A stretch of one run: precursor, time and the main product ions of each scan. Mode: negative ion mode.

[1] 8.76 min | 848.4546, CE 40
(78.9575, 100%)
(196.8939, 71%)
(848.4464, 54%)
(179.8911, 54%)
(670.1893, 24%)
(607.0861, 24%)
(115.9191, 22%)
(99.9245, 22%)
(325.1422, 21%)
(91.8781, 20%)

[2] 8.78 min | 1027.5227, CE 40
(149.9356, 100%)
(90.9319, 71%)
(91.9299, 70%)
(193.9262, 61%)
(90.9220, 31%)
(107.9248, 30%)
(109.9405, 24%)
(89.9241, 21%)
(192.9283, 21%)
(93.9454, 15%)
(884.7118, 12%)
(146.9218, 12%)
(808.5777, 11%)
(242.7553, 10%)
(147.9207, 10%)
(403.0538, 9%)
(541.2652, 9%)
(316.7234, 9%)

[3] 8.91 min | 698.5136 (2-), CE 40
(279.2326, 100%)
(698.5153, 49%)
(436.2827, 7%)
(239.2375, 4%)
(255.2342, 3%)
(418.2753, 3%)

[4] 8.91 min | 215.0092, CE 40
(215.0102, 100%)
(194.9869, 13%)
(166.9918, 12%)
(144.0078, 12%)
(128.9942, 8%)
(116.9942, 7%)
(195.0045, 5%)
(175.0006, 3%)
(99.0038, 3%)
(147.0051, 3%)
(126.9993, 3%)
(186.9975, 3%)
(92.9944, 3%)
(206.8461, 3%)
(50.9014, 2%)

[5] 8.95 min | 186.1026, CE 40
(186.1028, 100%)
(170.0715, 19%)
(145.0748, 5%)
(158.8921, 5%)
(116.9942, 4%)
(142.8974, 3%)
(97.9299, 3%)
(92.9944, 2%)
(79.9970, 2%)
(85.0228, 2%)
(82.8934, 2%)
(62.0306, 2%)

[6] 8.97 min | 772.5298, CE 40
(78.9576, 100%)
(327.2333, 96%)
(772.5338, 79%)
(281.2280, 55%)
(325.2179, 51%)
(283.2437, 37%)
(464.3126, 24%)
(418.8450, 22%)
(61.0788, 22%)
(341.9524, 21%)
(405.2739, 21%)
(293.6844, 21%)
(129.0659, 20%)
(236.8525, 19%)
(121.0888, 17%)

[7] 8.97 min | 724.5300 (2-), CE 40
(724.5303, 100%)
(303.2328, 92%)
(438.3004, 15%)
(420.2870, 5%)
(259.2405, 4%)
(377.2480, 3%)
(1228.5662, 3%)
(853.6160, 3%)
(140.0109, 3%)
(205.1959, 3%)
(294.6167, 3%)
(660.8151, 3%)
(254.9587, 2%)
(133.9212, 2%)
(118.9107, 2%)
(540.1892, 2%)
(107.6095, 2%)
(304.2382, 2%)

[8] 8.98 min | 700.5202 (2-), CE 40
(700.5219, 100%)
(280.2362, 74%)
(279.2325, 52%)
(281.2379, 39%)
(140.0099, 7%)
(1343.5681, 5%)
(256.2339, 5%)
(694.2408, 4%)
(442.1668, 4%)
(207.2025, 4%)
(99.5546, 4%)
(263.6093, 4%)

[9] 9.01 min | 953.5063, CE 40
(149.9359, 100%)
(91.9299, 75%)
(90.9320, 64%)
(193.9259, 46%)
(90.9222, 36%)
(107.9249, 24%)
(93.9455, 13%)
(192.9281, 12%)
(109.9408, 11%)
(89.9243, 11%)
(339.3832, 8%)
(370.0365, 8%)
(108.9325, 7%)
(288.1609, 7%)
(305.9195, 7%)
(123.9197, 7%)
(221.0976, 7%)
(300.2761, 7%)

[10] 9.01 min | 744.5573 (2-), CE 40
(281.2482, 100%)
(744.5569, 54%)
(255.2333, 49%)
(168.0423, 4%)
(480.3091, 3%)
(224.0686, 2%)

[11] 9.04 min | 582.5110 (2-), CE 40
(536.5063, 100%)
(280.2656, 27%)
(237.2211, 16%)
(634.9253, 14%)
(760.5161, 13%)
(957.5325, 13%)
(143.7646, 12%)
(276.0730, 12%)
(179.4484, 12%)
(1054.7930, 11%)
(445.0005, 11%)
(80.8716, 10%)
(249.7959, 10%)
(199.5589, 10%)
(104.4377, 10%)
(107.3431, 9%)

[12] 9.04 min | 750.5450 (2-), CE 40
(750.5452, 100%)
(329.2487, 63%)
(690.5482, 27%)
(241.2177, 20%)
(438.2993, 14%)
(255.2333, 11%)
(377.2475, 6%)
(303.2323, 5%)
(330.2523, 5%)
(140.0103, 3%)
(765.4058, 3%)
(161.9250, 3%)
(142.0252, 3%)
(355.0180, 2%)
(291.7561, 2%)

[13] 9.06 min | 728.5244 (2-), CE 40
(279.2327, 100%)
(728.5263, 57%)
(269.2485, 42%)
(466.2948, 4%)
(140.0104, 4%)
(196.0376, 4%)
(222.2668, 3%)
(122.2444, 3%)
(545.8535, 3%)
(207.7190, 3%)
(388.3519, 3%)
(484.7409, 3%)

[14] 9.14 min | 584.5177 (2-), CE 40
(538.5115, 100%)
(903.7823, 18%)
(238.2246, 17%)
(548.3618, 16%)
(106.3248, 16%)
(831.6754, 16%)
(602.1141, 16%)
(132.2634, 16%)
(110.9491, 16%)
(429.1847, 15%)
(672.3113, 15%)
(117.3015, 13%)
(232.8953, 13%)
(104.2848, 12%)

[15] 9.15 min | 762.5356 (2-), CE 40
(762.5373, 100%)
(327.2330, 31%)
(328.2370, 30%)
(329.2398, 14%)
(283.2427, 9%)
(284.2463, 8%)
(451.3021, 7%)
(140.0102, 7%)
(196.0376, 6%)
(452.3063, 6%)
(255.2325, 5%)
(434.3010, 3%)
(450.3011, 3%)
(285.2507, 3%)
(648.8734, 3%)
(412.9549, 3%)
(1286.9438, 3%)
(334.5258, 3%)

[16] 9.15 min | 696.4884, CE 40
(115.9194, 100%)
(158.9744, 31%)
(271.1039, 3%)
(202.0034, 3%)
(296.1727, 3%)
(234.1654, 3%)
(341.0068, 3%)
(305.7890, 3%)
(162.0478, 3%)

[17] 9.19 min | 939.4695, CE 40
(78.9575, 100%)
(583.2343, 46%)
(847.4630, 21%)
(196.0377, 18%)
(539.2441, 13%)
(555.2360, 13%)
(283.2655, 13%)
(270.9675, 11%)
(627.2040, 10%)
(252.9568, 8%)
(537.2273, 7%)
(155.9017, 6%)
(194.0220, 6%)
(284.2661, 5%)
(187.8924, 5%)
(182.0233, 5%)
(481.3168, 5%)
(160.8744, 5%)

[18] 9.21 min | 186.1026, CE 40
(186.1029, 100%)
(170.0712, 21%)
(166.9919, 5%)
(116.9937, 4%)
(145.0759, 4%)
(142.8972, 3%)
(92.9938, 3%)
(74.8906, 2%)

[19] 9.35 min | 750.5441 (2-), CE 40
(750.5435, 100%)
(329.2496, 51%)
(303.2332, 13%)
(438.3033, 10%)
(255.2338, 10%)
(345.9049, 8%)
(1109.7544, 8%)
(429.6138, 8%)
(1301.1943, 7%)
(281.2723, 7%)
(350.7489, 7%)
(348.8021, 7%)
(464.5993, 7%)
(279.1887, 7%)
(140.0101, 6%)

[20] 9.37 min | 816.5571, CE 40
(327.2334, 100%)
(309.2797, 90%)
(78.9575, 43%)
(816.5595, 30%)
(283.2408, 24%)
(506.3271, 18%)
(659.4028, 13%)
(683.0273, 12%)
(537.9595, 12%)
(160.8840, 10%)

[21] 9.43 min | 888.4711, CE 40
(78.9575, 100%)
(194.8999, 62%)
(888.4705, 41%)
(283.2647, 37%)
(97.9299, 27%)
(177.8973, 26%)
(870.4535, 17%)
(113.9247, 15%)
(152.9958, 15%)
(544.2340, 14%)
(112.9530, 13%)
(756.7181, 13%)
(96.9583, 12%)
(714.1077, 11%)
(448.8617, 11%)
(139.9646, 11%)
(94.9690, 11%)
(202.2037, 10%)

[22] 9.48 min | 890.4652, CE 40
(78.9575, 100%)
(890.4661, 56%)
(196.8942, 49%)
(99.9243, 36%)
(283.2641, 33%)
(179.8913, 31%)
(546.2299, 26%)
(872.4543, 22%)
(830.4201, 21%)
(115.9193, 17%)
(152.9947, 15%)
(141.9591, 9%)
(180.8991, 9%)
(114.9478, 8%)
(196.0379, 7%)
(564.2402, 6%)
(116.9271, 5%)
(327.2352, 4%)

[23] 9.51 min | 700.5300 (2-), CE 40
(279.2326, 100%)
(700.5312, 62%)
(438.2986, 5%)
(140.0101, 4%)

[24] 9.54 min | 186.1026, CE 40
(186.1029, 100%)
(170.0716, 16%)
(116.9945, 4%)
(142.8972, 4%)
(55.9238, 3%)
(158.8913, 3%)
(59.9828, 2%)
(109.0736, 2%)

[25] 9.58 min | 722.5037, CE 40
(115.9193, 100%)
(158.9743, 24%)
(69.9643, 4%)
(464.6899, 4%)
(717.9598, 4%)
(546.4918, 4%)
(303.2330, 4%)
(682.4070, 3%)
(696.4812, 3%)
(262.9935, 3%)
(55.0103, 3%)

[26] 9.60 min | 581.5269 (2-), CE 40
(1089.3535, 100%)
(400.3361, 93%)
(137.6983, 85%)
(114.0706, 84%)
(432.0705, 83%)
(189.2388, 83%)
(732.7250, 78%)
(85.7253, 65%)

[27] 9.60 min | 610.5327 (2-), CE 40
(564.5268, 100%)
(482.0248, 16%)
(294.7475, 15%)
(123.6076, 13%)
(85.1985, 12%)
(87.1051, 11%)

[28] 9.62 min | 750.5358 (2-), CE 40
(750.5383, 100%)
(329.2492, 13%)
(302.2207, 12%)
(283.2647, 11%)
(301.2165, 10%)
(330.2523, 10%)
(284.2676, 9%)
(331.2568, 6%)
(303.2240, 5%)
(255.2340, 5%)
(437.2877, 5%)
(152.9948, 4%)
(303.7264, 4%)
(366.4890, 4%)
(140.0107, 4%)
(110.2587, 3%)
(267.2672, 3%)
(196.0378, 3%)

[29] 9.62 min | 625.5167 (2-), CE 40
(1092.6854, 100%)
(998.3510, 96%)
(564.2831, 86%)
(137.9709, 84%)
(804.0549, 84%)
(134.9895, 81%)
(105.6720, 77%)
(234.5872, 76%)
(433.9583, 74%)
(131.2293, 73%)
(94.8490, 71%)
(145.6574, 70%)

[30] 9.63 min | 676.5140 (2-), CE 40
(112.9842, 100%)
(954.3154, 9%)
(1024.5217, 9%)
(116.1575, 9%)
(512.0043, 8%)
(99.8889, 7%)
(94.6337, 6%)
(123.3501, 6%)

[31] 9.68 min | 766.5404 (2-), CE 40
(303.2326, 100%)
(766.5405, 94%)
(283.2641, 60%)
(140.0106, 9%)
(1125.2162, 6%)
(259.2440, 6%)
(196.0385, 6%)
(835.6694, 5%)
(749.3822, 5%)
(558.1544, 5%)
(158.9533, 4%)

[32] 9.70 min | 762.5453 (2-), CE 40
(762.5472, 100%)
(327.2327, 35%)
(329.2498, 31%)
(452.3150, 13%)
(255.2325, 10%)
(283.2408, 8%)
(749.6639, 6%)
(140.0109, 5%)
(837.9990, 5%)
(962.5519, 5%)
(428.5735, 5%)
(209.0844, 4%)
(181.7140, 4%)
(259.5771, 4%)
(166.2439, 4%)

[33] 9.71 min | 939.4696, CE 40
(78.9574, 100%)
(583.2320, 42%)
(847.4619, 23%)
(539.2451, 21%)
(196.0371, 16%)
(555.2394, 12%)
(194.0223, 11%)
(283.2635, 10%)
(288.9747, 8%)
(829.4268, 7%)
(734.0541, 7%)
(270.9695, 7%)
(406.7637, 6%)
(249.1527, 6%)

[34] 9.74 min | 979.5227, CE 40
(149.9357, 100%)
(90.9320, 85%)
(91.9298, 80%)
(193.9261, 59%)
(90.9222, 40%)
(107.9250, 31%)
(109.9405, 21%)
(192.9283, 19%)
(93.9455, 17%)
(89.9243, 14%)
(146.9226, 11%)
(874.7338, 9%)
(421.7583, 9%)
(147.9202, 8%)
(227.2209, 8%)
(430.8457, 7%)

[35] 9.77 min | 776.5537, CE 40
(776.5567, 100%)
(281.2493, 89%)
(282.2526, 56%)
(309.2792, 28%)
(310.2837, 24%)
(284.2675, 24%)
(283.2630, 22%)
(78.9573, 22%)
(716.5915, 19%)
(189.2448, 16%)
(583.4877, 15%)
(179.2081, 15%)
(718.7444, 14%)
(375.2649, 13%)
(61.0936, 13%)

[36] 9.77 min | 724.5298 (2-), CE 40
(305.2484, 100%)
(724.5313, 75%)
(279.2337, 17%)
(418.2739, 5%)
(140.0102, 5%)
(436.2882, 4%)
(1066.0916, 4%)
(462.3001, 3%)
(1063.6588, 3%)
(183.6491, 3%)
(761.9522, 3%)
(271.8075, 2%)
(347.0054, 2%)
(721.5828, 2%)
(368.4521, 2%)
(287.3874, 2%)
(124.5753, 2%)
(202.3156, 2%)

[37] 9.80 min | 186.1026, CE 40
(186.1028, 100%)
(170.0713, 15%)
(145.0757, 5%)
(158.8922, 4%)
(116.9944, 4%)
(166.9913, 3%)
(92.9943, 3%)
(142.8967, 3%)
(113.9895, 2%)
(50.9349, 2%)
(83.9441, 2%)
(85.8905, 2%)

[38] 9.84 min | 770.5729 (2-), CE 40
(279.2326, 100%)
(770.5723, 56%)
(283.2639, 40%)
(508.3404, 4%)
(168.0422, 4%)
(224.0689, 2%)

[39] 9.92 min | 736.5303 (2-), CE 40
(303.2323, 100%)
(736.5312, 87%)
(450.3003, 12%)
(140.0101, 5%)
(259.2425, 5%)
(196.0377, 5%)
(1201.6674, 5%)
(1188.2261, 5%)
(566.7289, 5%)
(929.8149, 4%)
(508.0906, 4%)
(635.6795, 4%)
(142.5986, 3%)
(162.1125, 3%)

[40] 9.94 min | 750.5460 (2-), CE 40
(750.5449, 100%)
(301.2166, 58%)
(305.2484, 17%)
(466.3297, 12%)
(257.2289, 9%)
(140.0106, 9%)
(448.3189, 8%)
(1433.5842, 4%)
(1450.1820, 4%)
(527.7885, 4%)
(1064.7124, 4%)
(808.2903, 4%)
(196.9957, 3%)
(865.5372, 3%)
(176.5427, 3%)

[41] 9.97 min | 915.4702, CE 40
(78.9575, 100%)
(583.2333, 35%)
(823.4579, 20%)
(196.0368, 16%)
(283.2644, 16%)
(603.2018, 12%)
(539.2413, 12%)
(555.2372, 11%)
(270.9658, 8%)
(288.9760, 7%)
(284.2668, 6%)
(537.2226, 5%)
(240.9558, 5%)
(214.9403, 5%)
(119.9840, 4%)
(481.3163, 4%)
(250.9411, 4%)
(176.9212, 4%)

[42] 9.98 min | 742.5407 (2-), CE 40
(281.2482, 100%)
(742.5399, 47%)
(283.2637, 3%)
(279.2312, 3%)
(140.0106, 3%)
(918.8091, 2%)

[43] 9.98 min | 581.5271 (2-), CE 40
(535.5214, 100%)
(1031.5277, 58%)
(491.6378, 51%)
(140.0634, 43%)
(140.1486, 42%)
(80.9256, 42%)
(236.5761, 39%)

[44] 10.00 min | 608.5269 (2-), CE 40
(562.5215, 100%)
(308.2974, 34%)
(235.2073, 15%)
(279.2213, 15%)
(955.9595, 14%)
(96.6021, 13%)
(258.4622, 13%)
(96.8849, 11%)

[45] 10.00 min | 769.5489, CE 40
(304.2358, 100%)
(769.5450, 69%)
(305.2398, 67%)
(303.2330, 60%)
(284.2693, 53%)
(285.2712, 39%)
(78.9575, 31%)
(283.2643, 27%)
(306.2418, 22%)
(329.8193, 11%)
(115.8397, 11%)
(516.9036, 10%)
(327.3880, 10%)
(546.8956, 10%)
(530.2430, 10%)

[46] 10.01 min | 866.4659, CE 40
(78.9575, 100%)
(866.4648, 85%)
(196.8943, 43%)
(283.2636, 39%)
(99.9243, 36%)
(179.8913, 34%)
(806.4260, 27%)
(848.4623, 17%)
(115.9192, 17%)
(141.9591, 17%)
(152.9947, 16%)
(114.9476, 10%)
(303.2321, 8%)
(69.8872, 8%)
(546.2288, 7%)
(180.8993, 6%)
(508.1901, 5%)
(263.1828, 5%)

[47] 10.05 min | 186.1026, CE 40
(186.1029, 100%)
(170.0716, 16%)
(145.0759, 5%)
(116.9944, 5%)
(166.9920, 5%)
(70.0611, 4%)
(99.9239, 3%)
(158.8920, 3%)

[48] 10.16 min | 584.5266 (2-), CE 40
(538.5216, 100%)
(280.2638, 38%)
(96.6000, 25%)
(621.9382, 17%)
(384.5522, 16%)
(159.6351, 16%)
(888.7200, 14%)
(139.7260, 13%)
(236.6652, 13%)
(236.7693, 12%)
(157.8804, 12%)

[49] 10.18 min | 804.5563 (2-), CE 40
(804.5590, 100%)
(744.5582, 93%)
(281.2482, 77%)
(297.2792, 67%)
(327.2329, 67%)
(255.2336, 37%)
(283.2430, 15%)
(494.3293, 12%)
(744.6921, 6%)
(144.5427, 4%)
(434.5321, 4%)
(177.7167, 4%)
(132.7487, 4%)
(222.9512, 4%)
(194.0485, 4%)
(207.1347, 3%)

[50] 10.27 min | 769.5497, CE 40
(304.2348, 100%)
(305.2395, 72%)
(769.5522, 62%)
(303.2344, 60%)
(284.2672, 57%)
(285.2717, 45%)
(306.2426, 35%)
(78.9575, 34%)
(283.2654, 28%)
(286.2716, 18%)
(392.0657, 16%)

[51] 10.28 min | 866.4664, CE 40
(78.9575, 100%)
(806.6004, 80%)
(866.4646, 58%)
(99.9243, 50%)
(196.8940, 38%)
(283.2668, 33%)
(179.8913, 29%)
(115.9191, 25%)
(328.2388, 23%)
(544.8286, 23%)
(523.6927, 21%)
(529.7935, 19%)
(491.7278, 18%)
(629.8705, 17%)

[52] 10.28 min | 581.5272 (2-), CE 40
(535.5204, 100%)
(288.8947, 61%)
(259.9257, 60%)
(119.9255, 60%)
(159.8809, 59%)
(270.0328, 59%)
(88.6743, 54%)
(100.2099, 54%)
(137.8516, 52%)
(109.1763, 45%)

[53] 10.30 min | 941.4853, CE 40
(78.9574, 100%)
(583.2319, 26%)
(849.4805, 22%)
(196.0382, 16%)
(539.2449, 12%)
(555.2378, 9%)
(851.2421, 9%)
(653.4201, 7%)
(629.2221, 7%)
(272.2824, 7%)
(154.9298, 7%)
(460.9075, 6%)

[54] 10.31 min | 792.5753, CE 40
(329.2491, 100%)
(283.2641, 55%)
(78.9575, 20%)
(140.0106, 8%)
(480.3094, 7%)
(255.2330, 7%)
(732.5552, 6%)
(303.2323, 6%)
(196.0376, 5%)
(285.2580, 4%)
(269.2485, 4%)
(309.2799, 3%)
(59.0124, 3%)

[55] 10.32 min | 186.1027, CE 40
(186.1028, 100%)
(170.0714, 21%)
(115.9193, 14%)
(99.9244, 10%)
(145.0757, 7%)
(116.9943, 6%)
(158.8924, 4%)
(127.8883, 4%)
(166.9919, 4%)
(70.0617, 3%)
(92.9941, 2%)
(147.0060, 2%)
(81.9215, 2%)
(67.0653, 2%)

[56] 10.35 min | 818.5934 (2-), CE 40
(758.5731, 100%)
(295.2637, 47%)
(281.2483, 41%)
(255.2336, 22%)
(329.2490, 16%)
(269.2487, 15%)
(309.2800, 14%)
(168.0413, 4%)
(327.2340, 3%)
(745.2659, 2%)
(293.1978, 2%)
(669.2209, 2%)

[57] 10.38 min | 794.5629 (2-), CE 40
(794.5642, 100%)
(330.2526, 37%)
(284.2675, 26%)
(329.2480, 25%)
(283.2643, 25%)
(331.2548, 21%)
(734.5652, 17%)
(303.2309, 9%)
(255.2334, 7%)
(285.2685, 7%)
(140.0100, 6%)
(256.2348, 6%)
(482.3171, 5%)
(269.2490, 4%)
(481.3129, 3%)
(1403.4979, 3%)
(1160.1730, 3%)
(506.5547, 3%)

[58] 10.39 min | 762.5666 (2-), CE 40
(255.2329, 100%)
(702.5463, 79%)
(329.2487, 5%)
(1148.4896, 5%)
(464.3121, 5%)
(873.2124, 4%)
(327.2335, 4%)
(224.0684, 3%)
(315.2339, 3%)
(432.3193, 3%)
(562.7448, 3%)
(238.0395, 3%)
(880.2606, 3%)
(147.0804, 3%)
(466.4560, 2%)
(124.1516, 2%)
(139.9646, 2%)

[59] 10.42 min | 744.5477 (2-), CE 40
(744.5479, 100%)
(280.2357, 69%)
(279.2326, 66%)
(284.2672, 36%)
(281.2408, 35%)
(283.2635, 32%)
(285.2689, 9%)
(140.0104, 8%)
(1273.1553, 4%)
(746.9885, 4%)
(847.4213, 4%)
(474.3996, 4%)
(255.2336, 4%)
(222.5484, 4%)
(606.8447, 3%)
(145.7075, 3%)

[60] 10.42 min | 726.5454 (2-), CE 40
(277.2169, 100%)
(726.5463, 76%)
(466.3326, 9%)
(448.3190, 5%)
(1295.2216, 4%)
(289.8808, 4%)
(834.3024, 4%)
(223.0320, 3%)
(853.4769, 3%)
(1220.8955, 3%)
(140.0110, 3%)
(575.5548, 3%)
(420.4059, 3%)
(544.4636, 3%)
(125.0568, 3%)
(152.6413, 3%)
(128.6358, 3%)

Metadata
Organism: Mus musculus
Instrument: Thermo Q Exactive Plus Orbitrap
Preparation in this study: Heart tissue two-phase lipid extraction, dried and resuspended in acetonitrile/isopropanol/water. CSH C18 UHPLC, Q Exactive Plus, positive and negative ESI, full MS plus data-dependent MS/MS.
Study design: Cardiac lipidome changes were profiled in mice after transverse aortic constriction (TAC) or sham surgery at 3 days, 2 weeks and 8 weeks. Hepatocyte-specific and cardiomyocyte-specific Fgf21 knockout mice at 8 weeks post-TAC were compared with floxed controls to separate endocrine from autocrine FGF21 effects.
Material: heart
Time: 2 weeks post-surgery
Treatment: sham surgery (control)
Genotype: Fgf21 floxed control (wild type)
Method: negative ion mode, reversed phase C18
Project: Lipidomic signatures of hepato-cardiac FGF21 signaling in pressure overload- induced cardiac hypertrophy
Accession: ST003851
